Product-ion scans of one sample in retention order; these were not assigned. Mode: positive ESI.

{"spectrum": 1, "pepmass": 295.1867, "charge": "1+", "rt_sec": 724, "peaks": [[165.2099, 2], [183.0940, 84], [185.1965, 2], [207.0317, 2], [218.9597, 4], [223.1220, 2], [225.2687, 4], [231.2658, 4], [232.9373, 100], [234.0111, 5], [235.1767, 4], [251.1405, 9], [253.2994, 4], [263.2789, 21], [265.1758, 11], [267.2425, 4], [277.3340, 47]]}

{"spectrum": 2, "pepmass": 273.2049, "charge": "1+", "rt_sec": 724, "peaks": [[111.0939, 4], [129.0809, 5], [143.0980, 69], [161.1006, 100], [215.1542, 2], [229.1492, 2], [241.1958, 17], [244.9880, 3], [255.2921, 2]]}

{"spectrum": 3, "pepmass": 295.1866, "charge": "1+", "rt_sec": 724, "peaks": [[111.1306, 2], [171.2081, 6], [183.0694, 87], [198.9945, 3], [202.9243, 2], [218.9515, 5], [221.2802, 2], [223.0895, 4], [232.9272, 100], [233.8468, 3], [235.1407, 3], [237.2745, 4], [245.2966, 2], [249.1268, 2], [250.2167, 3], [251.0477, 7], [252.2397, 6], [253.2209, 2], [254.3023, 4], [259.0902, 4], [263.2742, 15], [264.1389, 5], [265.0525, 10], [266.3036, 4], [267.0796, 5], [277.3060, 46], [278.2492, 5]]}

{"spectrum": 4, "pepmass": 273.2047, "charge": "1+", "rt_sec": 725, "peaks": [[129.0722, 6], [143.1041, 74], [161.0994, 100], [241.2433, 17]]}

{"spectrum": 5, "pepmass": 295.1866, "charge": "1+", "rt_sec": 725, "peaks": [[141.1241, 3], [165.1243, 3], [179.2233, 3], [183.0585, 100], [211.1542, 3], [218.8203, 5], [232.8927, 80], [233.8226, 9], [237.1354, 5], [241.2030, 3], [249.3114, 5], [250.1894, 3], [251.0574, 10], [262.2516, 3], [263.1982, 12], [264.0343, 3], [265.1149, 7], [277.2745, 41], [277.8779, 4], [283.1539, 3]]}

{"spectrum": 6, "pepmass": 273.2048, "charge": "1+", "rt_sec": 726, "peaks": [[111.0571, 4], [129.0467, 5], [143.0598, 71], [161.0632, 100], [228.1318, 2], [241.1483, 19], [255.2505, 3]]}

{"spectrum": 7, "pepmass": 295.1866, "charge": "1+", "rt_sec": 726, "peaks": [[169.1208, 2], [171.0591, 2], [181.0854, 3], [183.0531, 100], [203.2286, 5], [219.1044, 5], [223.2162, 3], [225.1391, 2], [227.0152, 2], [231.0357, 3], [232.8967, 99], [233.9307, 6], [237.2126, 3], [239.1689, 3], [245.2924, 2], [249.1892, 4], [250.2473, 3], [250.9780, 10], [253.2349, 3], [263.2387, 14], [264.2309, 10], [265.1927, 15], [266.3152, 3], [277.3020, 47], [285.7214, 2]]}

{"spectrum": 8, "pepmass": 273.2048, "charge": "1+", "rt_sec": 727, "peaks": [[129.0736, 7], [143.0210, 79], [161.0726, 100], [228.1436, 2], [229.1339, 3], [241.1079, 19], [255.1540, 2]]}

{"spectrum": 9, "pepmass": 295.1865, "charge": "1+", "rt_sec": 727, "peaks": [[183.0112, 92], [212.1188, 3], [223.0268, 3], [232.8777, 100], [233.9729, 5], [237.2083, 5], [238.2565, 5], [239.2162, 4], [249.2483, 2], [250.1806, 2], [251.0602, 10], [253.2485, 3], [259.1432, 4], [262.1784, 3], [263.2957, 18], [265.2121, 12], [267.3288, 7], [268.1267, 2], [277.2580, 33], [280.3416, 2]]}

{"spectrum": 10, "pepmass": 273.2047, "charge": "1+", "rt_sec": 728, "peaks": [[111.0898, 5], [129.0771, 6], [143.0726, 75], [161.0683, 100], [228.1808, 2], [229.2467, 2], [230.1629, 3], [241.1220, 18], [255.2361, 4]]}

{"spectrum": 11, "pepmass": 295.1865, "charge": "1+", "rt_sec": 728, "peaks": [[183.0721, 73], [196.9373, 2], [218.9011, 2], [221.2000, 3], [222.9511, 3], [232.9094, 100], [233.9259, 8], [235.1444, 2], [251.0179, 9], [254.2278, 3], [255.2443, 3], [262.3149, 3], [263.2386, 15], [264.1782, 4], [265.1628, 9], [277.3092, 20], [279.3250, 3]]}

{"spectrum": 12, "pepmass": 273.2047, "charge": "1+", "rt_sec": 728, "peaks": [[111.1292, 4], [129.0817, 6], [143.0843, 70], [161.0855, 100], [215.2600, 3], [228.2603, 3], [229.1755, 3], [230.1557, 2], [241.1960, 14]]}

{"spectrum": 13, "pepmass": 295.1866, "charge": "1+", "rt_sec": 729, "peaks": [[183.0665, 67], [211.2324, 3], [218.8035, 5], [232.8515, 100], [233.8379, 5], [235.1335, 2], [236.1711, 2], [237.2537, 3], [238.2096, 4], [251.0790, 8], [259.0930, 2], [263.1960, 22], [264.3087, 6], [265.1142, 4], [267.1227, 3], [277.2271, 19], [278.2630, 2]]}

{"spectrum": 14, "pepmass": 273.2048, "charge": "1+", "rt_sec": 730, "peaks": [[111.1054, 4], [129.0827, 6], [143.0391, 76], [161.0436, 100], [215.1425, 2], [228.1411, 2], [229.1711, 3], [230.1783, 3], [241.1945, 17], [255.1696, 2]]}

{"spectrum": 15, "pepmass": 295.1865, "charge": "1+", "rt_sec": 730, "peaks": [[183.1585, 71], [211.1922, 3], [218.9409, 2], [232.9443, 100], [233.9149, 10], [237.2497, 2], [251.1471, 4], [252.2170, 4], [259.1935, 2], [262.2369, 4], [263.2760, 22], [264.2343, 4], [265.1502, 10], [267.2487, 2], [277.3423, 23], [278.2206, 2]]}

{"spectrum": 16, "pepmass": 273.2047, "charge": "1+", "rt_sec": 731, "peaks": [[111.1430, 4], [129.0481, 5], [143.0799, 73], [161.0852, 100], [215.2412, 2], [228.2368, 3], [229.2825, 3], [230.2318, 3], [241.1830, 16], [243.1031, 3], [245.0662, 2]]}

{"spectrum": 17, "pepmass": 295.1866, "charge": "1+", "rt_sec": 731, "peaks": [[169.0882, 3], [183.0731, 79], [219.0329, 4], [221.2368, 2], [223.1723, 3], [232.9012, 100], [233.9396, 4], [235.2060, 5], [240.2215, 2], [251.1945, 11], [252.2858, 5], [259.2399, 3], [263.2502, 17], [264.2624, 8], [265.0921, 13], [266.1912, 3], [267.1184, 3], [277.2690, 23], [278.2191, 3], [279.3323, 2]]}

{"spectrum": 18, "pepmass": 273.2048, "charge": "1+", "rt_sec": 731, "peaks": [[111.0623, 3], [129.1644, 7], [143.0475, 72], [161.0563, 100], [216.2559, 2], [227.1343, 2], [228.2446, 3], [229.2312, 3], [230.1614, 3], [241.1811, 17], [255.2160, 3]]}

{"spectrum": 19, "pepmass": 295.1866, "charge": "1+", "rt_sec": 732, "peaks": [[183.0488, 53], [219.1467, 4], [232.8850, 100], [233.9102, 4], [235.1306, 3], [263.2705, 19], [265.1734, 12], [277.3287, 18], [280.2706, 5]]}

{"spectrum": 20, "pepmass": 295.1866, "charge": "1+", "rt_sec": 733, "peaks": [[183.0695, 51], [218.8449, 5], [225.1363, 2], [231.1860, 2], [232.8889, 100], [234.0495, 3], [238.2354, 3], [245.2787, 3], [251.0781, 8], [252.2209, 3], [259.0854, 3], [263.0763, 18], [264.1310, 4], [265.0853, 10], [267.0750, 6], [277.2950, 19], [279.2672, 2]]}

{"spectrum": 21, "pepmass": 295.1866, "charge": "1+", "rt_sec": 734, "peaks": [[183.0642, 42], [219.0182, 5], [232.9160, 100], [233.9611, 4], [249.2682, 2], [250.3064, 2], [251.1242, 5], [259.1817, 3], [263.2803, 13], [265.1815, 9], [277.3051, 17]]}

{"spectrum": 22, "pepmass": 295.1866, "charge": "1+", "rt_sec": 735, "peaks": [[183.0212, 44], [193.1680, 2], [218.8393, 5], [221.2341, 3], [222.9577, 2], [232.9062, 100], [233.9656, 6], [235.0418, 2], [251.1167, 7], [252.2457, 4], [262.1908, 2], [263.2581, 11], [264.1550, 4], [265.0869, 5], [267.2459, 6], [277.2261, 14]]}

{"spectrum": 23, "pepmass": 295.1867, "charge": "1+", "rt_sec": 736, "peaks": [[183.0998, 38], [211.1994, 3], [218.9714, 3], [232.8941, 100], [233.9305, 5], [237.1269, 2], [238.2872, 2], [245.2689, 3], [249.0571, 3], [250.1896, 3], [251.0072, 6], [252.3137, 3], [253.2959, 2], [263.2481, 11], [264.2103, 4], [265.0235, 10], [267.3121, 5], [277.3424, 15], [279.2581, 3]]}

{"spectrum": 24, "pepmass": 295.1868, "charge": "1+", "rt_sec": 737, "peaks": [[183.0974, 31], [219.0134, 4], [232.9068, 100], [234.0115, 7], [237.1066, 3], [238.2986, 2], [239.2900, 2], [249.3106, 2], [251.0950, 9], [259.2049, 3], [263.2510, 12], [264.1449, 6], [265.0660, 12], [277.3201, 17]]}

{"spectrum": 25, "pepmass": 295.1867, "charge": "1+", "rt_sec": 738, "peaks": [[183.0169, 22], [219.0394, 3], [223.0803, 3], [232.8698, 100], [233.9249, 6], [237.1552, 3], [245.2726, 2], [250.2272, 3], [250.9910, 8], [252.1021, 3], [253.2134, 2], [263.2830, 10], [265.1459, 7], [267.2731, 3], [277.3391, 14], [280.2052, 3]]}

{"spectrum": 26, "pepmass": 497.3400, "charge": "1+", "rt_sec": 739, "peaks": [[185.0997, 6], [479.5403, 100]]}

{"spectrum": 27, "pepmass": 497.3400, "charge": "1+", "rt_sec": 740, "peaks": [[185.1268, 4], [478.6641, 100]]}

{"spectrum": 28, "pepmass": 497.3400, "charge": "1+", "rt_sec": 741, "peaks": [[185.1347, 4], [478.6855, 100], [479.5807, 63]]}

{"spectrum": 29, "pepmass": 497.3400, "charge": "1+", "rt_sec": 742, "peaks": [[185.0883, 3], [478.6663, 100], [479.3934, 28]]}

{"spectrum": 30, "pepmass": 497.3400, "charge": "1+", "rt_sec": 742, "peaks": [[185.0919, 9], [479.3968, 100]]}

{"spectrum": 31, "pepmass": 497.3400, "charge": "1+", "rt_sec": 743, "peaks": [[184.0859, 100], [185.0613, 9], [258.2001, 2], [479.3503, 91], [479.9849, 4]]}

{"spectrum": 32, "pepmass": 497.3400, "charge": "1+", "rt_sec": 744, "peaks": [[185.1207, 4], [478.6547, 100]]}

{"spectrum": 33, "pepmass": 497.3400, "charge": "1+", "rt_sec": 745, "peaks": [[185.0869, 11], [258.2253, 3], [479.3281, 100], [479.9661, 5]]}

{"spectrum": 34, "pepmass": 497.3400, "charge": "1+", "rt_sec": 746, "peaks": [[185.1871, 4], [478.7403, 100], [479.6883, 55]]}

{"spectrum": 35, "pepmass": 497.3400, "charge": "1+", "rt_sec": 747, "peaks": [[185.1428, 4], [478.6898, 100], [479.5371, 63]]}

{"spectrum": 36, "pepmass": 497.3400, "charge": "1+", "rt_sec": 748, "peaks": [[184.1028, 29], [185.0985, 3], [478.5226, 100], [479.3431, 33]]}

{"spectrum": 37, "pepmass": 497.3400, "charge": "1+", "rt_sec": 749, "peaks": [[185.0640, 12], [258.1782, 2], [479.4095, 100]]}

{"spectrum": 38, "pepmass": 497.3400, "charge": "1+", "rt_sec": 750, "peaks": [[184.1107, 100], [185.0962, 9], [479.4201, 82]]}

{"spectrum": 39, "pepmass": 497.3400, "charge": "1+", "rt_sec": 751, "peaks": [[185.0857, 3], [478.6563, 100], [479.3931, 27]]}

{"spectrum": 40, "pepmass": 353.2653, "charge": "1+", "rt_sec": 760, "peaks": [[121.0738, 6], [178.0877, 7], [192.2152, 6], [193.2025, 9], [202.2369, 6], [212.1800, 9], [213.1575, 8], [219.2663, 6], [223.1281, 7], [226.2115, 8], [227.2480, 15], [251.2124, 7], [265.2845, 8], [269.3106, 14], [275.1137, 8], [280.2682, 6], [281.2426, 20], [293.1375, 100], [294.1349, 11], [297.3431, 15], [307.3603, 35], [308.2471, 19], [309.2350, 26], [310.3246, 18], [311.2903, 25], [319.3045, 15], [321.2810, 45], [323.2506, 49], [325.1743, 39], [326.0477, 11], [334.3354, 22], [335.3597, 100], [338.3554, 15], [341.0960, 6], [349.2537, 10], [351.3760, 9]]}

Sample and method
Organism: Homo sapiens
Mass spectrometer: LTQ Orbitrap Velos (Thermo Scientific)
Study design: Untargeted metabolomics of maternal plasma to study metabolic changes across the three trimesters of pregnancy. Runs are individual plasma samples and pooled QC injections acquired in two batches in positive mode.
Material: maternal plasma
Title: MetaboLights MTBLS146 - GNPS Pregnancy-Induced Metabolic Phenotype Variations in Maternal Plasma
